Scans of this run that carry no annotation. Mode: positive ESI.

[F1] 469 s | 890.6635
<MZ>890.6619 836.5772 806.5959 796.5943 774.6079 774.5825 651.5313 633.5776 415.3195 184.0735</MZ>
<RelativeIntensity>78 99 100 9 15 8 43 33 7 20</RelativeIntensity>

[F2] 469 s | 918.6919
<MZ>918.6901 890.6603 836.6573 836.5685 836.5370 806.6045 774.5942 651.5312 633.5815 184.0723</MZ>
<RelativeIntensity>100 60 9 12 9 36 9 15 10 27</RelativeIntensity>

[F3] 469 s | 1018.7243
<MZ>1018.7196 1015.4734 918.6937 890.6657 836.5593 708.4934 550.3243 185.1676 184.0723 124.9996</MZ>
<RelativeIntensity>100 14 3 1 1 2 1 1 24 1</RelativeIntensity>

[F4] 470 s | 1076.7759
<MZ>1076.7762 1040.7086 1018.7224 981.6353 857.6423 184.0733</MZ>
<RelativeIntensity>45 13 100 6 5 6</RelativeIntensity>

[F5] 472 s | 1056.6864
<MZ>1056.6820 1015.7000 997.6069 873.6195 833.7110 184.0737</MZ>
<RelativeIntensity>100 6 13 1 35 1</RelativeIntensity>

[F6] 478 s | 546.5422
<MZ>546.5421 478.5222 478.4454 478.3891 478.2336 347.3089 302.3051 302.1422 151.0968 89.0604</MZ>
<RelativeIntensity>53 7 14 99 7 7 7 100 70 4</RelativeIntensity>

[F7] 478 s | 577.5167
<MZ>577.5200 559.5554 546.5483 546.4103 529.3746 478.3895 302.1451 265.2714 264.2684 151.0977</MZ>
<RelativeIntensity>100 2 20 4 3 25 24 8 4 14</RelativeIntensity>

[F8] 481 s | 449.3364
<MZ>449.3405 341.3062 341.0931 285.2831 59.0635</MZ>
<RelativeIntensity>13 100 5 3 48</RelativeIntensity>

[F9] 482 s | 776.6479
<MZ>776.6512 720.5491 703.5998 684.5069 684.2023 635.5367 579.5361 392.2945 385.2751 184.0734</MZ>
<RelativeIntensity>98 5 100 3 21 3 12 4 9 22</RelativeIntensity>

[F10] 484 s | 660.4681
<MZ>642.5788 628.6020 628.5433 620.5936 602.5871 262.2540</MZ>
<RelativeIntensity>100 16 9 3 14 4</RelativeIntensity>

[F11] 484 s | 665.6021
<MZ>663.5705 648.5525 646.5458 630.5466 628.5375 362.2750 343.3110 342.3090 341.3056 287.2356</MZ>
<RelativeIntensity>86 15 55 15 61 23 17 100 92 14</RelativeIntensity>

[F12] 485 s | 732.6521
<MZ>704.6637 668.5320 591.5696 420.3233 392.2993 341.3047 313.2750 184.0732</MZ>
<RelativeIntensity>42 100 2 3 2 4 6 2</RelativeIntensity>

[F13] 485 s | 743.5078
<MZ>732.5782 704.6641 704.6066 668.5323 628.5346 591.5713 420.3267 341.3074 313.2766 184.0732</MZ>
<RelativeIntensity>44 33 10 100 4 4 5 8 11 3</RelativeIntensity>

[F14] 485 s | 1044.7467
<MZ>1044.7395 758.6032 743.5291 732.5895 704.6633 668.5261 617.5804 392.2916 367.3207 184.0731</MZ>
<RelativeIntensity>100 30 1 3 2 6 4 6 11 7</RelativeIntensity>

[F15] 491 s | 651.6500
<MZ>651.6538 548.4997 548.4090 478.3915 475.4152 425.3207 419.3486 167.0720 149.0590 59.0626</MZ>
<RelativeIntensity>63 82 20 98 91 26 100 36 67 21</RelativeIntensity>

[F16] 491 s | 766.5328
<MZ>698.6627 651.6665 651.6337 651.5312 548.5230 548.5009 478.3842 475.4291 475.4062 419.3524</MZ>
<RelativeIntensity>51 19 58 100 30 26 89 22 38 55</RelativeIntensity>

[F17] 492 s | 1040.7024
<MZ>1040.7124 1020.7444 184.0737</MZ>
<RelativeIntensity>11 100 11</RelativeIntensity>

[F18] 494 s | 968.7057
<MZ>968.7064 909.6356 844.6747 664.5838 647.5562 629.5466 363.2892 341.3072 289.2546 184.0727</MZ>
<RelativeIntensity>100 6 87 34 14 28 15 22 5 19</RelativeIntensity>

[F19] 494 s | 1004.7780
<MZ>1004.7644 968.7081 946.7177 909.6363 844.6792 785.6372 664.5903 629.5525 341.3053 184.0732</MZ>
<RelativeIntensity>9 100 38 11 47 7 14 13 8 7</RelativeIntensity>

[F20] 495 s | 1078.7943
<MZ>1078.7963 1069.7416 1068.7400 1020.7415 1009.6668 885.6738</MZ>
<RelativeIntensity>8 3 100 26 31 24</RelativeIntensity>

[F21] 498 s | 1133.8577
<MZ>1133.8541 1050.7723 1048.7640 1046.7579 184.0732</MZ>
<RelativeIntensity>11 80 3 100 6</RelativeIntensity>

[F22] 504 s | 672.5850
<MZ>655.5609 637.5562 579.5353 579.2923 387.2919 385.2749 311.2366 301.1412 293.2265 227.1823</MZ>
<RelativeIntensity>44 15 100 9 4 13 16 47 7 2</RelativeIntensity>

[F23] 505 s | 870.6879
<MZ>870.6951 672.6147 655.5626 637.5547 579.5344 387.2899 385.2726 311.2361 184.0738</MZ>
<RelativeIntensity>100 65 9 4 4 1 2 2 15</RelativeIntensity>

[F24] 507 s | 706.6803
<MZ>706.6795 680.6665 680.5825 663.4543 630.6142 607.3948 575.5002 551.3320 407.3148 59.0627</MZ>
<RelativeIntensity>100 46 22 24 36 8 12 8 9 16</RelativeIntensity>

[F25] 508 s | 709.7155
<MZ>706.6809 706.5990 706.5339 680.6693 680.5838 663.4534 648.6271 630.6173 575.5005 407.3172</MZ>
<RelativeIntensity>100 5 6 20 9 11 3 14 3 3</RelativeIntensity>

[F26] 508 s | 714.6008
<MZ>714.6108 709.7355 709.7045 709.6408 706.6813 706.6040 680.6635 680.5824 663.4619 630.6178</MZ>
<RelativeIntensity>14 7 20 7 100 9 16 8 12 17</RelativeIntensity>

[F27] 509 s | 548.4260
<MZ>548.4261 534.5240 516.5141 478.3889 282.2806 264.2682 252.2671</MZ>
<RelativeIntensity>65 100 15 15 6 49 4</RelativeIntensity>

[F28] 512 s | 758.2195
<MZ>758.2227 503.1078 429.0891 415.0376 359.0273 355.0714 299.0622 281.0517 239.0950 225.0432</MZ>
<RelativeIntensity>100 12 8 5 6 5 13 2 3 1</RelativeIntensity>

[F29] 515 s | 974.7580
<MZ>974.7562 971.6427 948.7467 184.0730</MZ>
<RelativeIntensity>100 2 19 16</RelativeIntensity>

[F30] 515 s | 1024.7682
<MZ>1024.7712 974.7585 184.0729</MZ>
<RelativeIntensity>57 100 18</RelativeIntensity>

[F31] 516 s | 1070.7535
<MZ>1070.7539 1067.3312 1048.7729 1011.6805 887.6882 865.7077 184.0724</MZ>
<RelativeIntensity>100 3 35 22 13 1 2</RelativeIntensity>

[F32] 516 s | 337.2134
<MZ>281.1906 281.1675 207.0908 206.0910 151.0282 150.0263 149.0237 123.0375 122.0333 59.0632</MZ>
<RelativeIntensity>2 6 10 5 73 58 72 3 3 100</RelativeIntensity>

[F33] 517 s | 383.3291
<MZ>383.3323 337.2295 337.2077 301.1391 281.1637 207.0904 205.0865 151.0300 150.0268 149.0226</MZ>
<RelativeIntensity>100 7 14 40 17 14 8 71 42 62</RelativeIntensity>

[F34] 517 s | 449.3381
<MZ>449.3389 383.3315 337.2192 301.1418 281.1666 207.0912 151.0288 150.0268 149.0251 59.0625</MZ>
<RelativeIntensity>17 65 8 30 9 4 14 11 13 100</RelativeIntensity>

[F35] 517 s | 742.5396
<MZ>627.5273 449.3596 449.3341 383.3324 301.1432 281.1653 207.0876 151.0285 150.0235 149.0217</MZ>
<RelativeIntensity>14 5 38 100 39 6 11 13 10 10</RelativeIntensity>

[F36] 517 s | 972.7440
<MZ>972.7398 836.6152 836.5889 836.5415 651.5293 627.5323 449.3315 383.3311 301.1420 184.0719</MZ>
<RelativeIntensity>48 30 10 74 100 13 11 26 10 15</RelativeIntensity>

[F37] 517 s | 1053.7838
<MZ>1053.7887 972.7276 836.5557 651.5336 627.5274 449.3403 383.3321 186.0768 185.0755 184.0716</MZ>
<RelativeIntensity>100 23 19 14 2 1 3 2 2 7</RelativeIntensity>

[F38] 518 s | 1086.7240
<MZ>1086.7292 1076.7853 1075.7986 1074.7858 1053.7885 1027.6429 972.7386 836.5603 651.5334 184.0727</MZ>
<RelativeIntensity>100 2 3 2 67 11 6 5 3 2</RelativeIntensity>

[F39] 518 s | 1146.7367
<MZ>1146.7391 1098.7883 1097.7782 1096.7664 1086.7289 1076.7941 1075.7919 1074.7911 1053.7886 1027.6573</MZ>
<RelativeIntensity>74 3 6 3 100 3 5 2 26 14</RelativeIntensity>

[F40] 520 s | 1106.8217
<MZ>1106.8302 1076.8000 1048.7745 184.0739</MZ>
<RelativeIntensity>33 39 100 6</RelativeIntensity>

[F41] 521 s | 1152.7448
<MZ>1106.8246 1076.7988 1070.7450 1048.7758 184.0737</MZ>
<RelativeIntensity>22 4 12 100 3</RelativeIntensity>

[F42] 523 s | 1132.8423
<MZ>1132.8417 1096.7725 1074.7870 1037.6998 913.7011 184.0735</MZ>
<RelativeIntensity>35 11 100 4 3 4</RelativeIntensity>

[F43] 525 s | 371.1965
<MZ>371.1979 366.3460 366.2634 366.2022 317.1097 301.1429 279.0906 59.0641</MZ>
<RelativeIntensity>2 3 41 2 3 100 8 11</RelativeIntensity>

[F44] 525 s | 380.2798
<MZ>380.2798 366.2655 301.1420 279.0968 102.1284 60.0833</MZ>
<RelativeIntensity>5 17 32 3 100 4</RelativeIntensity>

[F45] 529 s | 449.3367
<MZ>449.3384 350.3426 149.0250 59.0634</MZ>
<RelativeIntensity>18 15 4 100</RelativeIntensity>

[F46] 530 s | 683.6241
<MZ>683.6249 663.5364 663.4531 647.5603 612.5969 607.5663 607.3951 551.3310 495.2653 59.0638</MZ>
<RelativeIntensity>8 13 10 100 6 23 4 4 5 2</RelativeIntensity>

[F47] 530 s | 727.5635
<MZ>727.5643 683.6304 663.5364 663.4557 647.5580 612.5911 607.5653 607.3878 551.3312 495.2676</MZ>
<RelativeIntensity>6 14 11 9 100 6 21 4 3 5</RelativeIntensity>

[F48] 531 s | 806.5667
<MZ>806.5714 792.5516 785.5971 727.5679 663.5423 663.4584 651.5340 647.5536 607.5668 184.0735</MZ>
<RelativeIntensity>100 98 22 6 5 5 79 70 14 23</RelativeIntensity>

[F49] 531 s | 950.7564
<MZ>950.7595 836.6113 836.5434 806.5670 792.5581 785.5999 672.6201 651.5327 647.5587 184.0730</MZ>
<RelativeIntensity>100 22 51 49 24 7 27 77 15 18</RelativeIntensity>

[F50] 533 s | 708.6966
<MZ>708.6943 694.5366 672.6246 650.6426 632.6324 614.6271 603.5378 579.5356 575.5043 59.0632</MZ>
<RelativeIntensity>47 17 72 3 28 3 3 100 2 9</RelativeIntensity>

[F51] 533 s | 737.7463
<MZ>737.7446 708.6934 708.6144 694.5292 672.6221 650.6431 632.6326 579.5312 575.5016 88.1127</MZ>
<RelativeIntensity>17 68 15 19 67 5 21 100 6 6</RelativeIntensity>

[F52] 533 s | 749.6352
<MZ>749.6450 737.7477 737.6641 737.5457 708.6957 708.6193 694.5304 672.6294 632.6345 579.5285</MZ>
<RelativeIntensity>10 27 5 5 61 23 16 57 26 100</RelativeIntensity>

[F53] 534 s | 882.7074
<MZ>749.6636 749.6307 737.7463 737.7198 708.7000 708.6183 694.5385 672.6234 632.6297 579.5345</MZ>
<RelativeIntensity>9 13 11 18 91 16 15 81 35 100</RelativeIntensity>

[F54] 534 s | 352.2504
<MZ>337.2993 337.2113 337.1503 279.0958 254.1484 115.0735 74.0977 59.0611</MZ>
<RelativeIntensity>3 19 4 3 2 2 100 5</RelativeIntensity>

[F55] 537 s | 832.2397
<MZ>832.2398 503.1044 478.3885 429.0868 415.0378 391.2827 355.0704 299.0628 239.0960 149.0233</MZ>
<RelativeIntensity>100 4 15 5 2 5 24 7 3 5</RelativeIntensity>

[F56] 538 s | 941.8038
<MZ>941.8019 832.2409 503.1060 478.3887 429.0859 359.0301 355.0698 299.0631 239.0958 184.0741</MZ>
<RelativeIntensity>19 100 4 7 5 4 27 10 5 5</RelativeIntensity>

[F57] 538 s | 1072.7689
<MZ>1072.7700 1013.6866 976.7735 889.7010 184.0734</MZ>
<RelativeIntensity>65 5 100 2 10</RelativeIntensity>

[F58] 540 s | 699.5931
<MZ>699.5953 663.4524 647.4580 628.6215 607.3871 601.5169 579.5378 551.3311 495.2646 441.2953</MZ>
<RelativeIntensity>25 7 100 7 3 3 3 3 2 4</RelativeIntensity>

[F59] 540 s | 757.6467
<MZ>757.6522 699.5938 699.4919 647.4579 628.6210 607.3881 601.5107 579.5320 551.3365 59.0633</MZ>
<RelativeIntensity>21 36 26 100 4 3 4 6 3 3</RelativeIntensity>

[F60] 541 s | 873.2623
<MZ>873.2736 792.5565 762.5975 757.6577 734.5707 699.5901 699.4968 651.5328 647.4613 184.0735</MZ>
<RelativeIntensity>11 39 100 10 8 6 8 54 26 11</RelativeIntensity>

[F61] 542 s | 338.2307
<MZ>338.2341 303.3124 303.1506 268.2366 209.1645 209.0833 149.0231 60.0838 60.0665 59.0628</MZ>
<RelativeIntensity>6 6 25 8 4 4 69 18 15 100</RelativeIntensity>

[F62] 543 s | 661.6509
<MZ>661.6429 626.6083 579.5392 579.2886 360.3521 346.3376 301.1411</MZ>
<RelativeIntensity>5 27 18 8 2 2 100</RelativeIntensity>

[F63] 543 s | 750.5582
<MZ>750.5532 661.6415 661.5972 626.6068 579.5353 579.2889 360.3535 346.3407 301.1408 88.1134</MZ>
<RelativeIntensity>50 11 4 81 22 13 7 6 100 8</RelativeIntensity>

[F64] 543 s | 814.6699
<MZ>814.6594 788.6153 788.4872 760.5856 750.5547 629.5435 626.6163 301.1416 184.0733</MZ>
<RelativeIntensity>3 100 3 70 9 2 8 3 28</RelativeIntensity>

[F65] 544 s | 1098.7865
<MZ>1098.7845 1060.8358 1039.7119 1028.8047 1024.7623 1002.7892 915.7177 184.0736</MZ>
<RelativeIntensity>100 6 7 49 1 27 4 1</RelativeIntensity>

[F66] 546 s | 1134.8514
<MZ>1134.8505 1076.7990 1047.7572 1000.7721 725.6398 413.2642 184.0726</MZ>
<RelativeIntensity>22 27 2 100 2 4 6</RelativeIntensity>

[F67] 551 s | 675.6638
<MZ>675.6644 642.8781 642.6697 642.4724 642.2990 642.0829 641.6894 640.6260 638.5911 360.3504</MZ>
<RelativeIntensity>8 43 14 51 17 27 43 100 11 59</RelativeIntensity>

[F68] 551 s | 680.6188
<MZ>680.6201 678.4550 663.4537 645.6430 640.6294 607.3905 360.3528</MZ>
<RelativeIntensity>100 5 2 2 3 1 2</RelativeIntensity>

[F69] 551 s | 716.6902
<MZ>716.6931 680.6221 59.0632</MZ>
<RelativeIntensity>51 100 18</RelativeIntensity>

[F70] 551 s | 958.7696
<MZ>958.7735 716.6938 680.6208 301.1417</MZ>
<RelativeIntensity>26 22 100 26</RelativeIntensity>

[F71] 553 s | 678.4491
<MZ>661.6456 643.6372 642.6366 641.6318 363.3613 362.3598 361.3564 360.3526</MZ>
<RelativeIntensity>2 100 8 71 3 7 18 14</RelativeIntensity>

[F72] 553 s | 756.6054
<MZ>756.6033 745.7346 738.5790 696.5833 681.6233 680.6216 373.2601 355.2516 337.2418</MZ>
<RelativeIntensity>94 10 6 27 100 3 3 13 4</RelativeIntensity>

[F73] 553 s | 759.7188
<MZ>759.7235 756.6047 745.7212 738.5751 696.5820 681.6221 640.6213 373.2630 355.2495 337.2390</MZ>
<RelativeIntensity>8 100 5 4 41 67 3 5 25 4</RelativeIntensity>

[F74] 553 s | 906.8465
<MZ>906.8489 759.7128 759.6000 756.6000 745.7480 738.5912 696.5799 681.6199 640.6281 355.2496</MZ>
<RelativeIntensity>62 9 12 100 5 6 40 60 8 14</RelativeIntensity>

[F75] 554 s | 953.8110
<MZ>906.8465 906.6946 759.5996 756.6063 696.5852 681.6235 675.6641 640.6276 279.1596 205.0856</MZ>
<RelativeIntensity>60 13 8 47 15 29 36 100 45 9</RelativeIntensity>

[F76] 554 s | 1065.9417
<MZ>1065.9387 953.7857 906.8487 756.6060 681.6227 675.6642 640.6281 391.2838 279.1586 149.0233</MZ>
<RelativeIntensity>11 24 17 11 7 36 100 52 22 6</RelativeIntensity>

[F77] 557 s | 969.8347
<MZ>969.8318 966.7383 898.7272 881.6987 863.6939 713.5919 685.5670 553.4604 385.2732 184.0732</MZ>
<RelativeIntensity>100 1 22 5 1 3 1 6 1 15</RelativeIntensity>

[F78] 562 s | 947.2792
<MZ>947.2817 906.7011 906.6140 906.2570 429.0885 359.0301 355.0693 59.0629</MZ>
<RelativeIntensity>86 6 2 100 9 2 5 3</RelativeIntensity>

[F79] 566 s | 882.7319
<MZ>882.7309 724.6832 724.5255 712.6493 706.7031 697.5141 495.4394 440.4129 325.3086 88.1132</MZ>
<RelativeIntensity>100 50 4 5 2 3 1 3 3 20</RelativeIntensity>

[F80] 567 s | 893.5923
<MZ>893.5949 882.7305 882.5336 876.7238 846.6721 835.6115 724.6838 697.5174</MZ>
<RelativeIntensity>56 100 7 2 3 3 12 4</RelativeIntensity>

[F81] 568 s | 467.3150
<MZ>467.3156 366.2641 366.2119 279.0925 219.0544 211.1042 197.0846 197.0712 153.0980 121.1068</MZ>
<RelativeIntensity>21 100 3 11 3 2 10 2 4 2</RelativeIntensity>

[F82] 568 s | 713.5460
<MZ>713.5490 645.6230 645.5722 645.4847 467.3250 467.3050 440.3885 366.2627 279.0938 197.0804</MZ>
<RelativeIntensity>86 41 15 99 23 10 13 100 19 57</RelativeIntensity>

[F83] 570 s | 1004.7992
<MZ>1004.8038 943.6802 938.7242 883.7233 833.5859 818.6152 695.4998 615.4396 593.4586 184.0733</MZ>
<RelativeIntensity>100 42 17 2 2 3 1 1 3 9</RelativeIntensity>

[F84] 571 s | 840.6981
<MZ>840.7054 823.6806 803.6896 803.5424 655.5657 569.4578 547.4712 545.4536 543.4389 413.2652</MZ>
<RelativeIntensity>100 6 12 30 19 5 5 5 5 59</RelativeIntensity>

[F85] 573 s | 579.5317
<MZ>579.5338 449.3387 301.1420</MZ>
<RelativeIntensity>23 10 100</RelativeIntensity>

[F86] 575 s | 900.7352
<MZ>726.6625 726.5355 579.5370 579.2946 555.4808 509.4619 481.4272 467.4144 453.3961 301.1415</MZ>
<RelativeIntensity>100 24 36 19 25 11 17 12 13 57</RelativeIntensity>

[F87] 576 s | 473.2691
<MZ>473.2669 413.2762 400.3512 400.3239 400.2724 400.2492 383.3065 191.0723 149.0234 59.0633</MZ>
<RelativeIntensity>25 4 5 6 4 13 3 4 100 25</RelativeIntensity>

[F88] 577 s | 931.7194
<MZ>931.7222 790.6896 790.6262 790.5480 782.5674 547.4739 545.4563 519.4417 517.4214 493.4235</MZ>
<RelativeIntensity>27 100 21 11 24 11 8 14 7 9</RelativeIntensity>

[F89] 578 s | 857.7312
<MZ>857.7224 603.6322 603.5341 59.0630</MZ>
<RelativeIntensity>57 5 100 5</RelativeIntensity>

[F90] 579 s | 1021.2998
<MZ>1021.3034 980.8003 980.5936 980.2798 892.7445 857.7264 603.5363 503.1084 429.0900 355.0713</MZ>
<RelativeIntensity>51 6 6 100 50 17 9 8 10 7</RelativeIntensity>

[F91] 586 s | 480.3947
<MZ>480.3929 449.3383 309.1917 309.1508 265.1408 226.9920 167.9939 149.0228 89.1152 88.1132</MZ>
<RelativeIntensity>34 100 4 5 4 4 12 20 26 61</RelativeIntensity>

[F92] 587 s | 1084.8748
<MZ>1084.8677 909.7639 909.5558 897.6962 868.7396 851.7184 724.5428 597.4844 573.4907 184.0728</MZ>
<RelativeIntensity>100 46 4 60 15 2 2 2 1 7</RelativeIntensity>

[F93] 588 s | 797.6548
<MZ>797.6651 792.7107 792.5579 651.5353 575.5057 549.4897 547.4731 521.4572 519.4385 495.4405</MZ>
<RelativeIntensity>100 30 2 2 4 5 10 13 7 4</RelativeIntensity>

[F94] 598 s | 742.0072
<MZ>742.0040 659.9266 627.5328 577.8489 478.4593 478.3871 478.2622 366.2633</MZ>
<RelativeIntensity>100 8 2 16 2 61 1 25</RelativeIntensity>

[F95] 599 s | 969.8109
<MZ>961.8043 961.6882 920.7689 911.7722 903.7421 624.5037 623.4996 601.5165 599.5013 575.5025</MZ>
<RelativeIntensity>27 13 100 19 9 31 22 10 10 9</RelativeIntensity>

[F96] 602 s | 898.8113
<MZ>894.7557 881.7523 873.7570 623.4996 603.5256 601.5106 600.5067 599.4987 598.4904 549.4883</MZ>
<RelativeIntensity>100 31 10 10 11 39 31 20 10 33</RelativeIntensity>

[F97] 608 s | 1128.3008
<MZ>1128.3148 987.8096 987.6594 951.7417 946.7836 927.7316 601.5135 429.0860 355.0682</MZ>
<RelativeIntensity>30 16 2 100 39 10 8 3 3</RelativeIntensity>

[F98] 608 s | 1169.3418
<MZ>1169.3441 1128.3108 987.8151 951.7393 946.7831 929.7538 927.7341 601.5251 429.0885 355.0686</MZ>
<RelativeIntensity>22 54 14 100 34 3 10 5 5 4</RelativeIntensity>

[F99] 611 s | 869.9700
<MZ>808.7397 808.5724 563.5021 551.5025 549.4896 537.4854 535.4684 523.4721 521.4601 509.4555</MZ>
<RelativeIntensity>100 5 12 5 26 39 40 8 4 6</RelativeIntensity>

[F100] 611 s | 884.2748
<MZ>884.2703 808.7406 808.5934 580.8219 579.8246 563.4950 549.4870 537.4874 535.4720 523.4699</MZ>
<RelativeIntensity>46 100 6 6 7 7 20 31 26 6</RelativeIntensity>

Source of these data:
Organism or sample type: Mus musculus
Time: 1 year old
Material: retinal tissue
Genotype: wild type
Data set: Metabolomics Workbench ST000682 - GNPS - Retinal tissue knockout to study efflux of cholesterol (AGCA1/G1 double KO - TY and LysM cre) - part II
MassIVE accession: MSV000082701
